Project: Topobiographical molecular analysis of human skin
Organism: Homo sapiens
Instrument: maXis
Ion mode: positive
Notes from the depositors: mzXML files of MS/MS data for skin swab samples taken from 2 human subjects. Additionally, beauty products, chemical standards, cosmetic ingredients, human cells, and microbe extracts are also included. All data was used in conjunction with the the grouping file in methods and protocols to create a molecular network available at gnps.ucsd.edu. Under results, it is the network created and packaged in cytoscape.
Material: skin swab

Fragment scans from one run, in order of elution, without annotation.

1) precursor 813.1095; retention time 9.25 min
813.098 1.000 / 811.602 0.100 / 811.116 0.530 / 810.618 0.923 / 810.455 0.103 / 810.115 0.756 / 809.615 0.696 / 809.114 0.117 / 802.105 0.100 / 445.315 0.113 / 291.215 0.110 / 173.153 0.330 / 117.094 0.143 / 115.111 0.210

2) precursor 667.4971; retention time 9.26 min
667.491 0.638 / 665.517 0.601 / 665.012 1.000 / 664.511 0.861 / 658.478 0.071 / 656.994 0.060 / 656.499 0.151 / 656.005 0.157 / 356.780 0.045 / 298.741 0.071 / 231.193 0.051 / 173.153 0.156 / 117.091 0.093 / 115.112 0.043

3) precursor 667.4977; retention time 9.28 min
667.489 0.772 / 665.512 0.535 / 665.010 1.000 / 664.512 0.978 / 658.476 0.083 / 657.003 0.063 / 656.498 0.183 / 655.994 0.176 / 289.238 0.049 / 233.174 0.045 / 231.197 0.046 / 175.132 0.054 / 173.154 0.136 / 115.111 0.077

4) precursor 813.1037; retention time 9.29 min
813.098 0.543 / 811.123 0.210 / 810.619 0.809 / 810.118 1.000 / 809.615 0.539 / 801.588 0.071 / 371.238 0.080 / 365.136 0.069 / 233.178 0.086 / 231.193 0.124 / 173.156 0.256 / 117.089 0.134 / 116.115 0.119 / 115.112 0.170

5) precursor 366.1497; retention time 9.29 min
252.881 1.000 / 243.103 0.542 / 216.926 0.792 / 147.123 0.959

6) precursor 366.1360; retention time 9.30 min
366.139 1.000 / 331.824 0.069 / 315.190 0.063 / 303.900 0.060 / 292.223 0.063 / 243.101 0.063 / 234.021 0.066 / 201.047 0.060 / 179.095 0.069

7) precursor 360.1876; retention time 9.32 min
273.136 0.060 / 226.955 0.057 / 192.944 0.057 / 190.900 0.055 / 164.081 0.126 / 163.076 1.000 / 151.097 0.055 / 107.966 0.087 / 105.034 0.240

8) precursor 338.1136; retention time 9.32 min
338.109 1.000 / 268.848 0.400 / 231.234 0.382 / 184.892 0.309 / 151.100 0.345 / 107.966 0.400

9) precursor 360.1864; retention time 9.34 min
219.149 0.040 / 192.942 0.038 / 164.078 0.161 / 163.076 1.000 / 158.963 0.042 / 107.966 0.059 / 107.036 0.036 / 106.031 0.036 / 105.034 0.214

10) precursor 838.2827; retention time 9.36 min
838.275 0.948 / 836.625 1.000 / 737.490 0.262 / 467.304 0.250 / 438.281 0.171 / 389.244 0.262 / 291.214 0.206 / 233.178 0.238 / 215.145 0.171 / 177.137 0.187 / 175.132 0.190 / 117.092 0.310 / 115.076 0.206 / 108.086 0.187

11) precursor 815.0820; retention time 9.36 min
813.090 0.618 / 812.594 0.821 / 812.091 1.000 / 811.109 0.142 / 810.598 0.064 / 807.056 0.067 / 796.555 0.088 / 427.297 0.083 / 370.260 0.102 / 359.769 0.070 / 302.937 0.061 / 301.213 0.070 / 173.153 0.123 / 115.111 0.203

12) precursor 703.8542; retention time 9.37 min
702.184 1.000 / 701.872 0.144 / 701.541 0.251 / 701.204 0.714 / 700.867 0.795 / 700.536 0.273 / 696.195 0.106 / 695.201 0.109 / 365.137 0.322 / 231.193 0.122 / 175.132 0.175 / 173.152 0.268 / 117.090 0.190 / 115.112 0.192

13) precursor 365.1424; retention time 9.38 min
309.247 0.792 / 267.156 0.917 / 243.169 0.875 / 243.100 0.708 / 232.991 1.000 / 207.093 0.917 / 107.964 0.833 / 105.036 0.750

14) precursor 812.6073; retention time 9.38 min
812.598 0.614 / 810.619 0.345 / 810.116 1.000 / 809.615 0.688 / 369.266 0.062 / 311.236 0.051 / 289.238 0.110 / 233.177 0.044 / 231.196 0.128 / 174.161 0.046 / 173.153 0.260 / 118.095 0.056 / 117.093 0.080 / 115.113 0.163

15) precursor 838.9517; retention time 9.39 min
838.944 1.000 / 837.294 0.869 / 836.962 0.908 / 836.625 0.304 / 832.948 0.242 / 795.550 0.319 / 737.495 0.266 / 525.344 0.367 / 505.335 0.314 / 447.290 0.333 / 291.217 0.251 / 233.177 0.367 / 117.092 0.367 / 115.077 0.256

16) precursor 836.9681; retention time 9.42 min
836.957 1.000 / 622.424 0.220 / 621.425 0.220 / 525.360 0.247 / 505.337 0.328 / 496.323 0.231 / 389.256 0.258 / 291.218 0.306 / 272.180 0.231 / 233.175 0.457 / 175.134 0.425 / 166.125 0.296 / 117.092 0.479 / 108.087 0.409

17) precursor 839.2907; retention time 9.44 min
839.285 0.744 / 837.620 0.372 / 837.290 1.000 / 836.956 0.932 / 836.625 0.859 / 795.536 0.288 / 621.431 0.283 / 563.376 0.340 / 505.340 0.304 / 313.201 0.267 / 233.176 0.487 / 175.135 0.566 / 157.119 0.293 / 108.084 0.377

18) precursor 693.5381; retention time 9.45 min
693.530 1.000 / 691.498 0.034 / 685.525 0.056 / 685.023 0.069 / 414.820 0.039 / 369.266 0.036 / 365.133 0.050 / 301.220 0.046 / 291.223 0.041 / 269.729 0.046 / 233.178 0.031 / 175.133 0.052 / 173.152 0.127 / 115.112 0.080

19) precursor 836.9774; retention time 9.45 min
795.548 0.485 / 679.456 0.416 / 563.381 0.455 / 467.797 0.436 / 447.294 0.426 / 331.212 0.416 / 233.174 0.851 / 224.169 0.386 / 195.147 0.465 / 175.132 0.891 / 157.121 0.406 / 137.106 0.465 / 117.092 1.000 / 108.085 0.386

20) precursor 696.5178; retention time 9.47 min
696.512 0.898 / 694.855 0.072 / 694.533 0.560 / 694.035 0.900 / 693.531 1.000 / 685.018 0.089 / 291.215 0.051 / 269.721 0.059 / 233.180 0.064 / 175.134 0.074 / 173.153 0.120 / 117.091 0.054 / 115.111 0.068 / 115.076 0.047

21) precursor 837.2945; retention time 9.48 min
837.293 1.000 / 796.539 0.317 / 680.454 0.263 / 679.456 0.301 / 621.416 0.280 / 583.389 0.296 / 505.335 0.247 / 447.293 0.263 / 331.213 0.301 / 233.173 0.511 / 186.122 0.339 / 175.133 0.377 / 137.111 0.274 / 117.093 0.414

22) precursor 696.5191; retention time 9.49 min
696.510 0.763 / 694.856 0.057 / 694.535 0.438 / 694.031 0.969 / 693.532 1.000 / 685.521 0.093 / 685.017 0.124 / 298.741 0.052 / 269.719 0.069 / 233.175 0.090 / 231.195 0.055 / 173.155 0.179 / 117.091 0.113 / 115.112 0.064

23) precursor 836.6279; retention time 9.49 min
836.625 1.000 / 795.544 0.316 / 679.465 0.379 / 554.369 0.230 / 505.342 0.224 / 389.253 0.224 / 351.224 0.236 / 291.215 0.247 / 233.175 0.293 / 175.133 0.431 / 157.123 0.333 / 117.092 0.414 / 115.074 0.425 / 108.084 0.241

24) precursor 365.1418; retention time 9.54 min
363.250 0.526 / 351.334 0.632 / 347.324 0.474 / 243.100 1.000 / 221.087 0.500 / 163.075 0.605 / 158.964 0.553 / 149.022 0.526 / 129.988 0.526 / 105.032 0.500

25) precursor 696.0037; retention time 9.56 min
696.011 1.000 / 694.034 0.855 / 693.533 0.826 / 686.533 0.038 / 686.026 0.040 / 685.017 0.114 / 388.274 0.061 / 385.814 0.045 / 301.214 0.049 / 233.174 0.043 / 231.193 0.081 / 173.152 0.208 / 117.090 0.082 / 115.112 0.110

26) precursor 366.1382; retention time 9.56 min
366.138 1.000 / 364.319 0.060 / 364.128 0.046 / 363.212 0.077 / 355.756 0.060 / 243.101 0.100 / 228.993 0.072 / 214.008 0.060 / 179.090 0.072 / 149.024 0.054 / 141.111 0.063

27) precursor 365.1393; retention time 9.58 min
365.135 1.000 / 363.219 0.018 / 363.193 0.015 / 323.057 0.013 / 319.152 0.012 / 300.874 0.011 / 282.941 0.014 / 243.107 0.013 / 226.951 0.013 / 184.885 0.025 / 171.033 0.013 / 163.078 0.012 / 129.986 0.019 / 109.099 0.013

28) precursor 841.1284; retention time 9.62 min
839.278 0.233 / 839.140 0.272 / 838.951 0.676 / 838.620 1.000 / 838.277 0.596 / 837.965 0.134 / 837.636 0.189 / 837.307 0.160 / 836.955 0.145 / 563.374 0.182 / 233.174 0.121 / 175.130 0.129 / 173.154 0.193 / 117.092 0.232

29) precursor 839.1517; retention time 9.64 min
837.620 0.602 / 837.297 0.959 / 836.955 1.000 / 836.625 0.713 / 737.502 0.254 / 621.414 0.238 / 563.380 0.213 / 467.294 0.246 / 447.297 0.295 / 291.214 0.213 / 233.175 0.311 / 175.133 0.307 / 173.152 0.307 / 117.092 0.377

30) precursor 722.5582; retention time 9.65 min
722.552 1.000 / 720.892 0.108 / 720.682 0.138 / 720.555 0.177 / 720.217 0.426 / 719.885 0.222 / 715.544 0.091 / 715.313 0.130 / 714.892 0.118 / 714.041 0.094 / 407.303 0.116 / 173.154 0.246 / 117.092 0.091 / 115.111 0.170

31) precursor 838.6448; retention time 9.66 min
836.954 1.000 / 836.622 0.787 / 737.504 0.306 / 545.360 0.251 / 525.856 0.350 / 447.291 0.377 / 291.213 0.333 / 233.174 0.738 / 186.125 0.235 / 175.133 0.383 / 173.155 0.377 / 117.091 0.639 / 115.110 0.333 / 108.085 0.311

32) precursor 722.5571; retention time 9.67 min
722.555 1.000 / 720.884 0.171 / 720.689 0.066 / 720.548 0.213 / 720.316 0.057 / 720.214 0.200 / 719.883 0.179 / 714.545 0.099 / 298.740 0.066 / 231.199 0.074 / 175.134 0.065 / 173.154 0.170 / 117.089 0.093 / 115.113 0.057

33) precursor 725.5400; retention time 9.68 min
725.531 0.497 / 723.834 0.101 / 723.554 0.447 / 723.055 1.000 / 722.980 0.094 / 722.853 0.092 / 722.549 0.915 / 722.210 0.118 / 721.872 0.186 / 721.522 0.140 / 715.051 0.147 / 714.546 0.087 / 551.507 0.101 / 115.114 0.130

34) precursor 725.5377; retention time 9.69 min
725.532 0.558 / 723.851 0.096 / 723.555 0.362 / 723.058 0.515 / 722.553 1.000 / 722.198 0.087 / 721.870 0.075 / 714.037 0.080 / 298.740 0.047 / 175.137 0.047 / 173.153 0.078 / 117.091 0.042 / 115.112 0.078 / 115.079 0.043

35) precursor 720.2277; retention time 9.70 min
718.693 0.472 / 717.833 0.483 / 716.517 0.472 / 715.203 0.427 / 714.545 0.483 / 371.239 0.393 / 369.259 0.416 / 299.941 0.371 / 289.239 0.382 / 283.262 0.360 / 175.133 0.742 / 173.155 0.787 / 117.091 1.000 / 115.111 0.764

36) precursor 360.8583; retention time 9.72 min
194.164 0.060 / 192.941 0.041 / 185.094 0.055 / 184.883 0.071 / 164.103 0.057 / 164.079 0.085 / 163.076 1.000 / 158.961 0.049 / 107.965 0.227 / 106.038 0.120 / 105.034 0.178

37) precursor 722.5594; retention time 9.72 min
722.550 1.000 / 720.878 0.054 / 720.551 0.052 / 720.211 0.099 / 719.877 0.082 / 714.529 0.061 / 714.041 0.077 / 298.736 0.030 / 233.175 0.046 / 231.196 0.054 / 175.132 0.049 / 173.153 0.153 / 117.091 0.110 / 115.113 0.042

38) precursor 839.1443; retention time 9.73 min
839.138 1.000 / 837.631 0.324 / 837.292 0.419 / 836.961 0.426 / 836.626 0.427 / 737.500 0.089 / 505.330 0.093 / 233.177 0.143 / 231.196 0.096 / 175.134 0.120 / 173.154 0.184 / 117.092 0.126 / 115.111 0.127 / 108.086 0.112

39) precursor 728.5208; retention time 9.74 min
728.513 0.416 / 726.532 0.308 / 726.029 0.599 / 725.836 0.068 / 725.530 1.000 / 725.031 0.705 / 717.008 0.068 / 619.446 0.068 / 543.389 0.070 / 445.307 0.080 / 369.264 0.074 / 214.153 0.082 / 173.154 0.097 / 133.092 0.065

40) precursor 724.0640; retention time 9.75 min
724.059 0.186 / 722.551 1.000 / 722.205 0.089 / 721.871 0.143 / 721.527 0.080 / 720.895 0.073 / 720.208 0.053 / 714.541 0.058 / 233.173 0.071 / 231.197 0.060 / 175.132 0.071 / 173.153 0.108 / 117.090 0.082 / 115.110 0.101

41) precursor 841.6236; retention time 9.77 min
841.614 0.572 / 839.926 0.146 / 839.636 0.749 / 839.278 0.265 / 839.135 0.926 / 838.941 0.288 / 838.631 1.000 / 838.264 0.259 / 505.331 0.216 / 233.174 0.181 / 231.197 0.138 / 175.134 0.115 / 173.153 0.230 / 117.091 0.261

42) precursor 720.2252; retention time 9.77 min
720.217 1.000 / 715.855 0.253 / 715.049 0.236 / 714.541 0.236 / 714.036 0.454 / 289.229 0.276 / 283.261 0.368 / 233.172 0.305 / 231.194 0.328 / 175.134 0.299 / 173.154 0.655 / 117.091 0.448 / 115.112 0.253 / 107.968 0.259

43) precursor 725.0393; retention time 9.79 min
725.030 1.000 / 723.186 0.070 / 723.055 0.877 / 722.856 0.053 / 722.551 0.934 / 722.194 0.134 / 721.860 0.077 / 721.521 0.096 / 714.050 0.070 / 298.738 0.045 / 231.196 0.054 / 173.154 0.145 / 117.090 0.201 / 115.113 0.103

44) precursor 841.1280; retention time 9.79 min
839.276 0.187 / 839.136 1.000 / 838.942 0.325 / 838.629 0.845 / 838.281 0.337 / 837.629 0.142 / 837.288 0.244 / 836.960 0.114 / 231.196 0.165 / 186.126 0.100 / 175.132 0.104 / 173.151 0.126 / 117.092 0.250 / 115.075 0.118

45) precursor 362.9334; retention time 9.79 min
361.320 0.211 / 361.131 0.200 / 243.096 0.284 / 226.952 0.158 / 164.081 0.189 / 163.075 1.000 / 158.971 0.232 / 141.111 0.253 / 129.989 0.200 / 113.938 0.232 / 105.032 0.642

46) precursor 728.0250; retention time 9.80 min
726.032 0.334 / 725.529 1.000 / 725.156 0.062 / 725.028 0.809 / 724.562 0.052 / 724.036 0.089 / 447.314 0.044 / 298.747 0.041 / 231.167 0.039 / 185.132 0.042 / 173.153 0.097 / 133.083 0.041 / 115.112 0.055 / 115.072 0.039

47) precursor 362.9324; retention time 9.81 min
360.109 0.333 / 318.894 0.351 / 303.193 0.351 / 250.979 0.333 / 226.959 0.316 / 194.940 0.333 / 165.077 0.509 / 163.075 1.000 / 162.997 0.386 / 158.968 0.649 / 151.092 0.351 / 150.063 0.456 / 105.031 0.597

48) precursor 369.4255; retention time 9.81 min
369.425 1.000 / 367.202 0.110 / 367.143 0.237 / 327.080 0.121 / 325.340 0.098 / 324.325 0.139 / 282.949 0.116 / 282.833 0.098 / 234.892 0.133 / 228.089 0.139 / 216.924 0.110 / 207.083 0.133 / 184.892 0.098

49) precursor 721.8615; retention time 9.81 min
721.863 0.786 / 720.217 1.000 / 719.881 0.573 / 714.041 0.382 / 706.520 0.298 / 327.765 0.359 / 284.272 0.313 / 283.260 0.466 / 233.176 0.397 / 175.134 0.344 / 174.157 0.359 / 173.155 0.771 / 117.091 0.298 / 115.113 0.740

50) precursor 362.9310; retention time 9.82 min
347.314 0.210 / 299.146 0.193 / 243.109 0.227 / 226.948 0.529 / 201.053 0.160 / 192.945 0.151 / 164.080 0.319 / 163.074 1.000 / 161.084 0.219 / 158.962 0.840 / 147.046 0.185 / 129.987 0.202 / 107.966 0.428 / 106.037 0.160
